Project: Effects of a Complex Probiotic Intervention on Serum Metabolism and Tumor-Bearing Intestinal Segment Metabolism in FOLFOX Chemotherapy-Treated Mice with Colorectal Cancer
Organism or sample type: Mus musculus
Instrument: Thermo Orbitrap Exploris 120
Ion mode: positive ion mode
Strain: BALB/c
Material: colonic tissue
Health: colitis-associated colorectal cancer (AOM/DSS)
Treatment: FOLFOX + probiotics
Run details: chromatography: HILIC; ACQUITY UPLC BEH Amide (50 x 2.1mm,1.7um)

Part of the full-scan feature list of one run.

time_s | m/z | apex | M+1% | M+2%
260 | 313.029 | 4.6e5 | - | -
260 | 382.214 | 3.8e5 | 37 | -
260 | 332.193 | 3.1e5 | - | -
260 | 318.177 | 2.6e5 | - | -
260 | 273.037 | 2.4e5 | - | -
260 | 346.183 | 2.0e5 | - | -
261 | 539.290 | 3.2e5 | 52 | -
261 | 364.065 | 5.6e5 | - | -
261 | 305.001 | 5.5e5 | - | -
261 | 313.112 | 4.5e5 | - | -
261 | 362.203 | 2.8e5 | - | -
261 | 388.219 | 2.2e5 | - | -
262 | 329.193 | 2.4e6 | 14 | -
262 | 454.277 | 2.1e5 | - | -
262 | 445.158 | 1.8e5 | - | -
263 | 262.176 | 1.2e6 | - | -
263 | 261.156 | 9.8e5 | - | -
263 | 147.113 | 6.4e5 | - | -
263 | 176.122 | 5.6e5 | - | -
263 | 315.203 | 3.2e5 | - | -
263 | 376.194 | 3.1e5 | - | -
263 | 756.870 | 3.0e5 | 74 | -
263 | 158.092 | 2.3e5 | - | -
263 | 612.128 | 2.0e5 | - | -
263 | 457.252 | 2.7e5 | - | -
264 | 223.082 | 1.4e6 | 9 | -
264 | 449.077 | 1.2e6 | 16 | 8
264 | 399.145 | 7.8e5 | 38 | -
264 | 142.948 | 3.8e5 | - | -
264 | 465.051 | 3.7e5 | - | -
264 | 690.597 | 3.7e5 | - | -
264 | 488.258 | 3.5e5 | - | -
264 | 690.348 | 2.7e5 | 131 | -
265 | 276.155 | 7.6e5 | 11 | -
265 | 170.058 | 5.5e5 | - | -
265 | 315.080 | 4.5e5 | - | -
265 | 320.975 | 4.2e5 | - | -
265 | 88.076 | 3.6e5 | - | -
265 | 390.198 | 2.8e5 | - | -
265 | 205.118 | 2.0e5 | - | -
265 | 283.019 | 2.6e6 | 7 | -
265 | 271.152 | 1.1e6 | 30 | -
265 | 261.037 | 9.4e5 | 8 | -
265 | 243.026 | 8.6e5 | - | -
265 | 149.128 | 7.2e5 | - | -
265 | 278.063 | 7.0e5 | - | -
265 | 225.016 | 6.5e5 | - | -
265 | 298.993 | 5.2e5 | - | -
265 | 521.067 | 4.7e5 | - | -
265 | 402.979 | 4.2e5 | - | -
265 | 543.049 | 3.3e5 | - | -
265 | 127.039 | 3.0e5 | - | -
265 | 207.005 | 2.9e5 | - | -
266 | 489.231 | 3.7e5 | 50 | -
266 | 718.378 | 3.2e5 | 117 | -
266 | 419.225 | 2.1e5 | - | -
266 | 262.907 | 2.1e5 | - | -
266 | 158.922 | 1.9e5 | - | -
267 | 664.172 | 2.0e5 | - | -
268 | 235.071 | 1.7e6 | 10 | -
268 | 266.160 | 1.0e6 | 14 | -
268 | 293.098 | 1.6e6 | 12 | -
268 | 402.056 | 9.4e5 | 9 | -
268 | 584.133 | 5.4e5 | - | -
268 | 424.038 | 3.3e5 | - | -
268 | 314.669 | 3.1e5 | - | -
269 | 233.149 | 1.7e6 | - | -
269 | 244.165 | 7.5e5 | 11 | -
269 | 283.967 | 2.7e5 | - | -
269 | 185.990 | 2.6e5 | - | -
269 | 276.168 | 1.9e5 | - | -
270 | 543.075 | 2.7e5 | - | -
270 | 287.189 | 2.7e5 | - | -
270 | 517.742 | 2.5e5 | 57 | -
270 | 426.246 | 2.0e5 | - | -
270 | 327.009 | 2.0e5 | - | -
270 | 338.076 | 1.4e6 | 9 | -
270 | 417.733 | 2.7e5 | 41 | -
270 | 387.089 | 2.0e5 | - | -
271 | 305.027 | 1.7e6 | 4 | -
271 | 164.008 | 1.6e6 | - | -
271 | 424.065 | 1.6e6 | 7 | -
271 | 302.164 | 1.5e6 | 30 | -
271 | 235.092 | 1.1e6 | 8 | -
271 | 220.003 | 5.0e5 | - | -
271 | 446.047 | 4.9e5 | - | -
271 | 179.982 | 4.1e5 | - | -
271 | 406.146 | 4.0e5 | - | -
271 | 304.161 | 3.9e5 | - | -
271 | 565.603 | 3.8e5 | - | -
271 | 565.084 | 3.4e5 | - | -
271 | 498.254 | 2.8e5 | 43 | -
271 | 299.970 | 2.7e5 | - | -
271 | 321.001 | 2.2e5 | - | -
271 | 488.258 | 2.2e5 | - | -
271 | 201.964 | 1.8e5 | - | -
271 | 343.012 | 1.8e5 | - | -
272 | 605.310 | 1.8e6 | 72 | -
272 | 422.979 | 2.8e5 | - | -
272 | 350.066 | 1.0e6 | - | -
272 | 1018.978 | 3.0e5 | - | -
272 | 1019.120 | 2.6e5 | - | -
272 | 1019.262 | 2.3e5 | - | -
272 | 379.936 | 1.9e5 | - | -
272 | 410.725 | 1.9e5 | - | -
273 | 556.138 | 6.8e5 | 22 | -
273 | 478.920 | 4.9e5 | 70 | -
273 | 840.913 | 2.1e5 | - | -
274 | 754.179 | 7.1e5 | 29 | -
274 | 307.083 | 6.1e5 | - | -
274 | 464.081 | 3.3e5 | - | -
274 | 669.079 | 3.0e5 | - | -
274 | 635.141 | 9.3e5 | 24 | 12
274 | 763.907 | 5.5e5 | 82 | -
274 | 681.048 | 4.7e5 | 120 | -
274 | 509.607 | 3.6e5 | 93 | -
274 | 651.114 | 2.5e5 | - | -
275 | 694.715 | 1.0e6 | 90 | -
275 | 671.044 | 8.6e5 | 94 | -
275 | 601.335 | 4.6e5 | 29 | -
275 | 457.259 | 4.0e5 | 85 | -
275 | 433.562 | 3.3e5 | 64 | -
275 | 401.918 | 1.9e5 | - | -
276 | 633.693 | 6.3e5 | - | -
276 | 463.588 | 2.8e5 | - | -
276 | 234.087 | 2.6e5 | - | -
276 | 754.660 | 1.1e6 | - | -
276 | 754.911 | 1.1e6 | - | -
276 | 893.458 | 1.0e6 | - | -
276 | 347.074 | 1.0e6 | - | -
276 | 325.092 | 9.3e5 | - | -
276 | 755.161 | 5.0e5 | - | -
276 | 366.053 | 4.6e5 | - | -
276 | 1045.531 | 4.0e5 | - | -
276 | 315.700 | 3.2e5 | - | -
276 | 796.225 | 2.7e5 | - | -
276 | 208.652 | 2.0e5 | - | -
277 | 125.000 | 9.3e5 | - | -
277 | 929.488 | 9.2e5 | 67 | -
277 | 98.985 | 5.4e5 | - | -
277 | 385.059 | 2.0e5 | - | -
278 | 286.087 | 1.9e6 | 11 | -
278 | 86.096 | 5.9e5 | - | -
278 | 389.121 | 5.3e5 | - | -
278 | 907.969 | 4.0e5 | - | -
278 | 394.087 | 3.6e5 | - | -
278 | 304.098 | 3.0e5 | - | -
278 | 421.983 | 2.2e5 | - | -
278 | 243.074 | 2.0e5 | - | -
278 | 618.354 | 1.3e6 | 85 | -
278 | 342.017 | 1.2e6 | - | -
278 | 352.064 | 2.8e5 | - | -
279 | 222.029 | 1.8e6 | - | -
279 | 487.098 | 6.0e5 | - | -
279 | 499.973 | 2.8e5 | - | -
279 | 749.710 | 2.7e5 | - | -
279 | 560.787 | 2.2e5 | - | -
279 | 585.073 | 2.2e5 | - | -
280 | 340.028 | 9.7e5 | - | -
280 | 204.147 | 5.5e5 | - | -
280 | 304.032 | 5.4e5 | - | -
280 | 656.222 | 4.2e5 | - | -
280 | 341.988 | 3.5e5 | - | -
280 | 412.248 | 3.1e5 | - | -
280 | 590.312 | 3.1e5 | - | -
280 | 556.820 | 2.7e5 | 54 | -
280 | 308.680 | 2.6e5 | - | -
280 | 357.934 | 2.5e5 | - | -
280 | 521.968 | 2.3e5 | - | -
280 | 184.140 | 5.8e5 | - | -
280 | 264.055 | 4.7e5 | - | -
280 | 345.078 | 4.6e5 | - | -
280 | 583.307 | 4.5e5 | - | -
280 | 655.792 | 3.3e5 | - | -
280 | 393.235 | 3.1e5 | - | -
281 | 656.079 | 4.8e5 | - | -
281 | 363.999 | 2.8e5 | - | -
281 | 443.965 | 2.7e5 | - | -
282 | 263.053 | 1.1e6 | - | -
282 | 474.754 | 4.3e5 | - | -
282 | 375.224 | 1.7e6 | 19 | -
282 | 326.014 | 5.7e5 | - | -
283 | 478.769 | 2.4e6 | 60 | -
283 | 437.261 | 2.1e6 | 55 | -
283 | 425.207 | 5.4e5 | - | -
283 | 372.556 | 4.4e5 | - | -
283 | 442.747 | 4.3e5 | 70 | -
283 | 869.221 | 3.0e5 | 61 | -
283 | 770.390 | 2.9e5 | - | -
283 | 617.308 | 2.7e5 | - | -
284 | 323.698 | 5.6e5 | - | -
284 | 793.398 | 5.1e5 | - | -
284 | 793.600 | 4.9e5 | - | -
284 | 384.539 | 3.8e5 | - | -
284 | 869.471 | 2.4e5 | - | -
284 | 414.884 | 2.4e5 | - | -
284 | 203.007 | 2.2e5 | - | -
284 | 332.686 | 1.9e5 | - | -
284 | 316.690 | 3.3e5 | - | -
284 | 832.085 | 1.9e5 | - | -
